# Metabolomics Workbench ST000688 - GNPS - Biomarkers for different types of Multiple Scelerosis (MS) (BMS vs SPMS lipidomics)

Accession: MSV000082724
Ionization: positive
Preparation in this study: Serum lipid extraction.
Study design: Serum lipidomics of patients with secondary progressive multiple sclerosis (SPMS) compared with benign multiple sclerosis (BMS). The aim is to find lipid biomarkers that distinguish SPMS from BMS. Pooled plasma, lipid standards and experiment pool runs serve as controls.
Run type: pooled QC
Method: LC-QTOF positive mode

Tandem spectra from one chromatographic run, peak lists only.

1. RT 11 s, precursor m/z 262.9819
strong (>30%): 101.0079 104.9923 262.9806
medium (5-30%): 82.9975 143.0202 143.0533 161.0660 203.1110 204.9383 220.9696

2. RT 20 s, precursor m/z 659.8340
strong (>30%): 360.9598 614.7628
medium (5-30%): 233.0500 487.8607 657.6981

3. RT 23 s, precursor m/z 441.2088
strong (>30%): 276.9015 277.1019 441.2096
medium (5-30%): 112.8955 136.9394 359.1046
weak (<5%): 135.0014 260.9268 299.0085 300.9456

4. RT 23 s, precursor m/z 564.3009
strong (>30%): 260.9272 400.8896 482.8918
medium (5-30%): 136.9394 202.9684 244.9530 268.9975 284.9720 300.9466 424.9323

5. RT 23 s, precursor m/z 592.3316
strong (>30%): 112.8951 166.9494 276.9014 284.9736 300.9444 330.9567 428.9343 494.9645 510.7629 510.9338

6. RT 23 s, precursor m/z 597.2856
strong (>30%): 186.9947 268.9982 433.0056 515.0084
medium (5-30%): 104.9923 351.0014 597.2900
weak (<5%): 276.9004 293.0755 516.0112

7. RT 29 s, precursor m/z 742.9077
strong (>30%): 300.9451 316.9206 480.9268 562.9323 578.8975 742.9106
medium (5-30%): 218.9424 398.9219 464.9489 661.1074

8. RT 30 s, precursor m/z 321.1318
strong (>30%): 321.1313
medium (5-30%): 239.0986
weak (<5%): 80.9486 96.9285 222.9882 238.9371 239.1199 280.0409 302.9543 303.2000

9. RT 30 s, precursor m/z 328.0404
strong (>30%): 167.0853 328.0403
medium (5-30%): 152.0627 164.0291 165.0714 264.0788 275.2018 293.1756 293.2103
weak (<5%): 85.0304

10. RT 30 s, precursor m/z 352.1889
strong (>30%): 186.9952 270.0017 293.1141 352.1853
medium (5-30%): 105.9960 151.0757 187.9966 268.9975 317.2097 335.2193

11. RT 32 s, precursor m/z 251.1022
strong (>30%): 251.1021
medium (5-30%): 149.0228 209.1173
weak (<5%): 152.0646 153.0541 177.0589 177.0690 187.1468 191.0766 233.1534

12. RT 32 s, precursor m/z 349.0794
strong (>30%): 267.0758
medium (5-30%): 289.1388 308.1250 349.0798
weak (<5%): 191.0762 251.1008 266.9119

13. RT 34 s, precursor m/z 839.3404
strong (>30%): 453.1666
medium (5-30%): 425.1350 839.3397

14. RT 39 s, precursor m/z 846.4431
strong (>30%): 415.2116 432.2380
medium (5-30%): 119.0862 281.1386 846.4403
weak (<5%): 135.0811

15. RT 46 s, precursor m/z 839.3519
strong (>30%): 453.1664
medium (5-30%): 425.1474 839.3504

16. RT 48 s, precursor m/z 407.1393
strong (>30%): 407.1375
medium (5-30%): 390.1995
weak (<5%): 105.0689 118.1223 133.0655 243.1343 334.1382 347.1544 361.1764 389.2639

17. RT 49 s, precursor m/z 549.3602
strong (>30%): 437.1890 489.1329
medium (5-30%): 451.2287 453.1560 467.1830 475.1447 511.1153 513.1163 513.1868 531.3713

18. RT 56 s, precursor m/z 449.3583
strong (>30%): 337.0251 393.0858 431.3498 449.3622
medium (5-30%): 163.0139 260.9924 389.3427 403.3566 413.3445
weak (<5%): 315.0951

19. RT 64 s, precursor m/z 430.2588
strong (>30%): 88.1121 133.0644 251.1252 311.2932 314.1224 413.1964 430.2574
medium (5-30%): 120.0865 216.1430 377.2798

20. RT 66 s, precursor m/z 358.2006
strong (>30%): 341.0940 358.2007
medium (5-30%): 123.1158 149.0228 256.9644 281.2465 309.2450 313.1441 323.2206 340.2722

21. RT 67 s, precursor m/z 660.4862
strong (>30%): 643.3665
medium (5-30%): 215.1270 429.2473 660.4861
weak (<5%): 557.2908 643.4620

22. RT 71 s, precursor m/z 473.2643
strong (>30%): 59.0626 473.2639
weak (<5%): 119.0867 392.3629 420.3589 456.2489 471.7338

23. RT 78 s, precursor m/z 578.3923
strong (>30%): 520.3392
medium (5-30%): 184.0731 502.3304 578.3926
weak (<5%): 104.1077 451.1629 561.2739

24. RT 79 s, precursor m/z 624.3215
strong (>30%): 483.2481 542.3205 624.3226
medium (5-30%): 104.1070 461.2042 503.1858 507.2508 564.3076 566.3218
weak (<5%): 521.2064

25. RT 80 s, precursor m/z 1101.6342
strong (>30%): 1101.6306
medium (5-30%): 558.2949 582.2935
weak (<5%): 499.2212 507.2509 523.2225 542.3229 543.3213 566.3174 1085.6486

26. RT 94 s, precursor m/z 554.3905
strong (>30%): 496.3397
medium (5-30%): 184.0723 554.3947
weak (<5%): 104.1063 478.3294

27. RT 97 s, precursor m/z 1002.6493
strong (>30%): 1002.6592
medium (5-30%): 496.3395 991.6729
weak (<5%): 104.1072 497.3437 510.3531 518.3214 534.2952 992.6769 999.4496

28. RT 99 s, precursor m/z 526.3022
strong (>30%): 526.3010
medium (5-30%): 104.1063 203.0067 262.0793 419.1871 483.2408 509.4096 517.3730 518.3185 519.3264

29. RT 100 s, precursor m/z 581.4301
strong (>30%): 581.4282
medium (5-30%): 86.0974 510.3551
weak (<5%): 71.0737 198.0883 313.2725 437.1988 518.3126 523.3565 525.1816

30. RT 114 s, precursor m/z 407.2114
strong (>30%): 325.2117 407.2129
medium (5-30%): 319.1967 389.3275
weak (<5%): 88.1135 149.0266 185.1287 291.1806 337.2044

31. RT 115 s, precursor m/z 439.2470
strong (>30%): 319.1938 439.2474
medium (5-30%): 135.0802 337.2050 379.2145
weak (<5%): 133.0643 159.1158 207.1001 263.1274 379.2515

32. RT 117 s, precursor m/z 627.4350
strong (>30%): 619.4421 627.4349
medium (5-30%): 104.1073 301.1379 325.2120 486.2685 510.3571 545.3396 545.3538 567.3021

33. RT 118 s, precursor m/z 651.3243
strong (>30%): 651.3224
medium (5-30%): 219.1740 595.2583
weak (<5%): 59.0615 104.1080 163.1109 184.0720 539.1943 591.2889 591.3860

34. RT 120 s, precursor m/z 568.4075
strong (>30%): 510.3553
medium (5-30%): 104.1074 184.0727 492.3448 568.4080
weak (<5%): 509.2732 515.4464

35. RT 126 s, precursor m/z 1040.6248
strong (>30%): 510.3549
medium (5-30%): 553.2549 1040.6222
weak (<5%): 184.0724 492.3454

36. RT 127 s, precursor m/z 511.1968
strong (>30%): 184.0728 455.1358 511.1992
medium (5-30%): 104.1073 185.0764 493.3488
weak (<5%): 105.1106 124.9991 328.2929 473.1465

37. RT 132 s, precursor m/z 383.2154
strong (>30%): 119.0857 301.1411 301.2109 323.1762
medium (5-30%): 83.0501 147.0798 147.1157 201.1296 211.0510 327.1367

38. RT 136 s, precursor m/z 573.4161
strong (>30%): 573.4146
medium (5-30%): 453.1850 471.1943 555.4404
weak (<5%): 187.0965 312.2968 385.3120 387.3340 513.3281 531.3259

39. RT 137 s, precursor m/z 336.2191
strong (>30%): 295.1921 313.2029
medium (5-30%): 151.0947 319.2903 331.2163 336.2235
weak (<5%): 67.0590 149.1321

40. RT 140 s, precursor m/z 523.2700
strong (>30%): 59.0638 184.0717 505.4272 523.2748
medium (5-30%): 104.1057 327.2012 403.2107 445.3851 487.4143 505.3459

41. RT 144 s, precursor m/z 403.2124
strong (>30%): 403.2130
medium (5-30%): 283.2617 284.2632 321.2117 339.2173 343.1973
weak (<5%): 107.0846 117.0687 305.2538 361.1982

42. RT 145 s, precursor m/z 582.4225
strong (>30%): 524.3698
medium (5-30%): 104.1070 184.0724 441.7636 506.3590 582.4285
weak (<5%): 300.2895 341.3022 565.4685

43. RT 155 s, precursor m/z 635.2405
strong (>30%): 355.2170 553.2557
medium (5-30%): 133.0870 184.0729 185.0835 373.2282 581.2395
weak (<5%): 575.3037 633.2164

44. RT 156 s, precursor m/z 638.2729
strong (>30%): 526.1844 582.2466
medium (5-30%): 337.0242 338.0277 393.0866 394.0905 470.1211 525.1808 581.2432
weak (<5%): 469.1174

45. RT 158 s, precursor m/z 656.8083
strong (>30%): 581.2421 584.2507 637.3043 639.3112 640.3138
medium (5-30%): 582.2441 583.2466 638.3076 654.3323 656.8065

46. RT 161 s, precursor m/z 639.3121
strong (>30%): 583.2487 639.3109
medium (5-30%): 526.1828 527.1856 582.2453
weak (<5%): 337.0231 338.0266 394.0896 395.0911 471.1232

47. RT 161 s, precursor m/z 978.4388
strong (>30%): 659.2863 660.2900 978.4391
medium (5-30%): 661.2925
weak (<5%): 659.7871 662.2966

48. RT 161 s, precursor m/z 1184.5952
strong (>30%): 531.2735 1184.6000
medium (5-30%): 548.3008 637.3035 654.3304
weak (<5%): 119.0854 397.2000 411.1793

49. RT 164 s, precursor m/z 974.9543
strong (>30%): 637.3052 659.2873 974.9607
medium (5-30%): 581.2426 638.3080 654.3289 655.3308 660.2905 966.4498
weak (<5%): 639.3285

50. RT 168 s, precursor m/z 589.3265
strong (>30%): 59.0628 589.3267
weak (<5%): 531.2752 587.4375

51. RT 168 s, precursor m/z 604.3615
strong (>30%): 74.0971 604.3655
medium (5-30%): 323.2771 324.2799 441.3159 531.2729 546.3527
weak (<5%): 119.0839 325.2684 326.2751

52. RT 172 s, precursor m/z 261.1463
strong (>30%): 98.9748 99.9794 140.0005 160.0347 201.0640
medium (5-30%): 141.0014 159.0320 159.9993 201.0900 201.1111

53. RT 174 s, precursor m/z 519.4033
strong (>30%): 519.4020
medium (5-30%): 239.1604 303.2314 460.2582
weak (<5%): 295.2212 379.2802 382.3026 484.3719 501.3863 501.4779

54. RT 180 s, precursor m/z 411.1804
strong (>30%): 133.0644 411.1780
medium (5-30%): 277.1031 329.2422 361.3066
weak (<5%): 105.0699 135.1189 151.0763 261.1208 279.0565

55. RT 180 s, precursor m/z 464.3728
strong (>30%): 74.0977 464.3766
medium (5-30%): 149.0204 171.1361 184.0710
weak (<5%): 85.1080 88.1114

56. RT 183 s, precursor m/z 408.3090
strong (>30%): 149.0232 221.1743 250.1775 266.1724 408.3078
medium (5-30%): 81.0201 195.1222 362.3032 391.3386 406.2889

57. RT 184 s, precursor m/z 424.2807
strong (>30%): 237.1480 323.2256 424.2820
medium (5-30%): 174.1477 266.1504 323.2474 341.2336 378.2649 406.3804 407.3409

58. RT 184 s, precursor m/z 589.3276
strong (>30%): 59.0624 589.3232
weak (<5%): 119.0898 529.4706 587.4207

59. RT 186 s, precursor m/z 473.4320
strong (>30%): 413.2665
medium (5-30%): 59.0619 59.0696 88.1128 135.1154 219.1731 220.1789 406.3364 420.3936 455.3326

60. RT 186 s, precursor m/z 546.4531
strong (>30%): 487.2800 546.4502
medium (5-30%): 104.1066 146.9811 321.2385 322.2425 341.3040 511.4013 528.4830 529.4219

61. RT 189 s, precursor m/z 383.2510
strong (>30%): 323.2249 341.2355 383.2539
medium (5-30%): 359.2456
weak (<5%): 301.1388

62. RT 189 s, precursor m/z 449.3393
strong (>30%): 367.2817
medium (5-30%): 59.0619 104.9927 315.2236 389.2607
weak (<5%): 243.0159 389.2884 417.1541 431.3540 432.3604

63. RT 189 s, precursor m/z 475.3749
strong (>30%): 475.3747
medium (5-30%): 251.0451 307.1076 363.1711 415.2570 419.2323 457.3556
weak (<5%): 59.0651 327.2845 434.1924

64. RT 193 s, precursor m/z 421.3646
strong (>30%): 421.3645
weak (<5%): 169.0240 314.0048 321.1443 337.1866 338.2017 339.2042 357.2114 380.2299 403.3580

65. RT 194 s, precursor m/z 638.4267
strong (>30%): 582.2442 638.4263
medium (5-30%): 59.0621 526.1840 581.2380 621.3082
weak (<5%): 337.0234 353.1846 525.1785 593.3644

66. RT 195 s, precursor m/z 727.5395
strong (>30%): 667.5172
medium (5-30%): 309.2090 327.2196 443.2669 727.5397
weak (<5%): 323.2249 383.2459 607.4976

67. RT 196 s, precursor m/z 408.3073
strong (>30%): 221.1741 250.1771 362.3023 408.3103
medium (5-30%): 81.0192 149.0228 178.1194 206.1507 220.1663 266.1718

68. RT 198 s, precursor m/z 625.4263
strong (>30%): 625.4308
weak (<5%): 165.0894 301.1424 432.3931 565.2361 565.3506 607.3739 607.4641 608.4216 623.4133

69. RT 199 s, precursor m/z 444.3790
strong (>30%): 59.0626 311.2942 324.2299 325.3117 444.3791
medium (5-30%): 310.2150 323.2223 342.2393 359.2408 384.2461

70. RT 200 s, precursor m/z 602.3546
strong (>30%): 602.3569
medium (5-30%): 584.4756
weak (<5%): 113.0599 166.0218 219.1771 291.1598 384.1867 482.2215 500.2357 600.4325

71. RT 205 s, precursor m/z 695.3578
strong (>30%): 695.3619
medium (5-30%): 59.0624
weak (<5%): 59.0880 635.4105 635.4604 637.3406 693.1080 693.1561 693.1795

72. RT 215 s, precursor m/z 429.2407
strong (>30%): 429.2389
medium (5-30%): 149.0213 165.0896
weak (<5%): 205.1193 310.2816 362.3106 380.3183 383.3336 412.3216 412.3832

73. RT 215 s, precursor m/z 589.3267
strong (>30%): 589.3268
medium (5-30%): 59.0620 571.3701
weak (<5%): 119.0874 185.0779 227.1267 316.1429 426.3304 529.0245 529.3687

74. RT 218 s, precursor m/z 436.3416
strong (>30%): 149.0219 391.2839 436.3409
medium (5-30%): 113.1358 167.0333 223.1585 279.1570 342.9961 401.3344 419.3713

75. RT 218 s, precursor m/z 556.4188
strong (>30%): 177.0901 556.4185
medium (5-30%): 133.0643 371.2063
weak (<5%): 102.1272 133.0845 251.0882 436.2860 496.2036 539.3971

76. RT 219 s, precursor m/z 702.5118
strong (>30%): 702.5142
medium (5-30%): 177.0897
weak (<5%): 133.0626 184.0719 221.1234 503.2888 642.1753 642.3630 646.3763 661.2902

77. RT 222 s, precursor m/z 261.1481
strong (>30%): 98.9758 140.0021 177.0429
medium (5-30%): 71.9531 99.9793 141.0047 141.0163 158.0092 159.0338 160.0399

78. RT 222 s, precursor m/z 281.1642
strong (>30%): 149.0222 150.0264 151.0274
medium (5-30%): 121.0285 205.0856 206.0911 207.0918 281.1642
weak (<5%): 123.0355 263.2354

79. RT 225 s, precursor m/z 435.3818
strong (>30%): 435.3776
medium (5-30%): 417.3764
weak (<5%): 88.1134 121.0994 184.0729 355.2835 403.3204 418.3335

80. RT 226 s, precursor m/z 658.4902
strong (>30%): 177.0902 658.4884
medium (5-30%): 459.2600
weak (<5%): 133.0641 133.0860 230.1257 556.2691 598.4216 598.4365 656.3107

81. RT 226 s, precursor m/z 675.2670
strong (>30%): 675.2646
medium (5-30%): 407.1439 615.2070 615.4330
weak (<5%): 184.0737 285.1660 415.3354 615.4217 643.5078

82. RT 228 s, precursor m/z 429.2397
strong (>30%): 429.2395
medium (5-30%): 165.0899
weak (<5%): 107.0819 187.1198 191.1100 205.1224 310.2777 312.2939 411.3648 412.3222

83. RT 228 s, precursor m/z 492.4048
strong (>30%): 102.1276 363.1709 419.2332 475.2949 492.3995
medium (5-30%): 149.0217 251.0448 307.1084
weak (<5%): 100.1114 380.1707

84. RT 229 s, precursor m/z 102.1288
strong (>30%): 60.0468 60.0834 102.1281
medium (5-30%): 58.0671

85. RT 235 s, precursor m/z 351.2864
strong (>30%): 351.2868
weak (<5%): 85.0636 95.0842 99.0798 107.0882 149.0222 149.1324 263.2738

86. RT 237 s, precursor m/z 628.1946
strong (>30%): 355.0713 371.1013 628.1929
medium (5-30%): 223.0637 267.0007 281.0504 341.0159 429.0885 445.1196 593.1591

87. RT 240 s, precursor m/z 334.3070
strong (>30%): 334.3062
medium (5-30%): 299.1861
weak (<5%): 96.0871 107.0712 222.1548 230.9380

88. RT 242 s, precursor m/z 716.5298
strong (>30%): 716.5308
medium (5-30%): 177.0895
weak (<5%): 133.0640 133.0851 184.0765 221.1158 326.3460 391.2799 503.2854 714.2284

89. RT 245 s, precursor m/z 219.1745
strong (>30%): 98.9758 203.1436 219.1728
medium (5-30%): 54.9884 116.9853 119.0845 133.1006 158.9933 159.0309 177.0430

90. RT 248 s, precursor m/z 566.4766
strong (>30%): 88.1133 369.3509 566.4758
medium (5-30%): 243.2118 548.3816
weak (<5%): 147.1143 247.2396 311.2914 369.3776 479.3705

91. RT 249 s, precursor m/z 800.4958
strong (>30%): 800.4956
medium (5-30%): 184.0721 782.5598
weak (<5%): 59.0621 59.0700 149.0224 393.2920 740.2396 740.2780 741.4899

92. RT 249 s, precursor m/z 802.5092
strong (>30%): 802.5167
medium (5-30%): 619.4669
weak (<5%): 59.0628 184.0711 700.4575 742.7318 743.4243 743.4672

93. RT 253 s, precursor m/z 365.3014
strong (>30%): 365.3006
medium (5-30%): 88.1131 203.0534 347.3511
weak (<5%): 88.0752 177.1593 185.0411 282.1395 282.1561

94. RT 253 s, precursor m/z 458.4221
strong (>30%): 88.1134 398.3020 441.3889 458.4189
medium (5-30%): 315.1863 320.8769 339.3262 416.3002 440.3185 441.3230

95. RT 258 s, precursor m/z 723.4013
strong (>30%): 723.4004
medium (5-30%): 59.0630
weak (<5%): 184.0773 219.1718 540.4865 641.2772 663.3561 663.4423 664.4692 706.4724

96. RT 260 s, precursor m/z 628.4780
strong (>30%): 177.0901 628.4769
medium (5-30%): 415.2317 569.3576
weak (<5%): 104.1067 133.0629 485.3511 611.4305 611.4885 626.4581

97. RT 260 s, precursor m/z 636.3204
strong (>30%): 619.2941
medium (5-30%): 184.0732 589.2830 636.3200

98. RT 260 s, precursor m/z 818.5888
strong (>30%): 818.5912
medium (5-30%): 184.0722 800.5797
weak (<5%): 635.4659 718.5004 758.3588 759.4530 815.9422 815.9778

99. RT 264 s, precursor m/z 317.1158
strong (>30%): 256.9637 317.1146
medium (5-30%): 98.9763 172.9388 214.9514 239.1476 256.9275 258.2503 274.9730 299.2114

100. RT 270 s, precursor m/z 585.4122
strong (>30%): 585.4119
medium (5-30%): 177.0901 178.0929
weak (<5%): 133.0632 305.2656 372.2078 465.3182 568.4305 568.4714 583.5529

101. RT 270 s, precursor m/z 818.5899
strong (>30%): 818.5883
medium (5-30%): 184.0720 800.5806
weak (<5%): 219.1730 635.4634 678.4674 706.3684 718.5026 759.4576 762.4323

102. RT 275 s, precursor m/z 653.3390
strong (>30%): 653.3359
medium (5-30%): 447.1675 635.4177
weak (<5%): 184.0721 241.0633 245.0948 353.1870 391.1066 439.1386 593.3286

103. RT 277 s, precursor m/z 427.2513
strong (>30%): 427.2511
medium (5-30%): 164.9840 179.0001 194.9937 247.0623
weak (<5%): 88.1135 165.0901 180.9801 261.0760 410.4077

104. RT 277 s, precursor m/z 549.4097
strong (>30%): 549.4089
medium (5-30%): 133.0995 317.1053 358.2676 377.0869 411.3021 433.1545 489.2155 489.2523 507.2639

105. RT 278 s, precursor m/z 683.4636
strong (>30%): 623.3167
medium (5-30%): 510.1873 511.1907 566.2465 567.2531 622.3113 643.2925 683.4599
weak (<5%): 454.1237 509.1844

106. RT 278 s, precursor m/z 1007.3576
strong (>30%): 895.2314 1007.3572
medium (5-30%): 951.2933
weak (<5%): 479.0793 510.1777 511.1967

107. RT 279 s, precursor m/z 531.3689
strong (>30%): 531.3683
medium (5-30%): 59.0629 119.0839
weak (<5%): 59.0747

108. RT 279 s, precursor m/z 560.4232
strong (>30%): 88.1118 560.4205
weak (<5%): 88.0778 165.0901 185.0789 313.2784 361.1912 397.2922 473.3161 525.4154

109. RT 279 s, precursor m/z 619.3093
strong (>30%): 339.2468 542.9261

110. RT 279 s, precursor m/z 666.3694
strong (>30%): 621.3091 666.3664
medium (5-30%): 509.1846 565.2458
weak (<5%): 335.1758 433.1517 453.1237

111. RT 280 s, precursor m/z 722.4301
strong (>30%): 621.3096 722.4277
medium (5-30%): 102.1278 509.1842 565.2480
weak (<5%): 433.1516 453.1209

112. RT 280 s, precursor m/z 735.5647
strong (>30%): 184.0725 735.5627
medium (5-30%): 509.1832 621.3120 622.3093
weak (<5%): 114.0926 115.0840 643.2928 717.5241 717.5513

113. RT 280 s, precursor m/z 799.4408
strong (>30%): 781.5568 799.4420
medium (5-30%): 184.0720
weak (<5%): 185.0743 219.1736 234.0923 622.3175 640.4990 739.2343 743.3876

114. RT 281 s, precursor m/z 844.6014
strong (>30%): 844.6023
medium (5-30%): 184.0726 826.5960
weak (<5%): 185.0752 186.0738 643.2891 661.4711 785.4699

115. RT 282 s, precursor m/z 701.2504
strong (>30%): 643.2905
medium (5-30%): 701.2502
weak (<5%): 184.0726

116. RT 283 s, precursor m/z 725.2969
strong (>30%): 643.2911 725.2925
medium (5-30%): 624.3163 684.2338
weak (<5%): 184.0718 623.3151

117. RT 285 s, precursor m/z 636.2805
strong (>30%): 223.0505 279.1137 433.1525 453.1208 509.1837 621.3074
medium (5-30%): 215.1407 271.2043 377.0903 397.0592

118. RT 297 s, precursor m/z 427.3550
strong (>30%): 165.0906 427.3564
medium (5-30%): 191.1051 205.1230 410.3322
weak (<5%): 149.0957 163.1098 177.0915 344.9852 409.3679
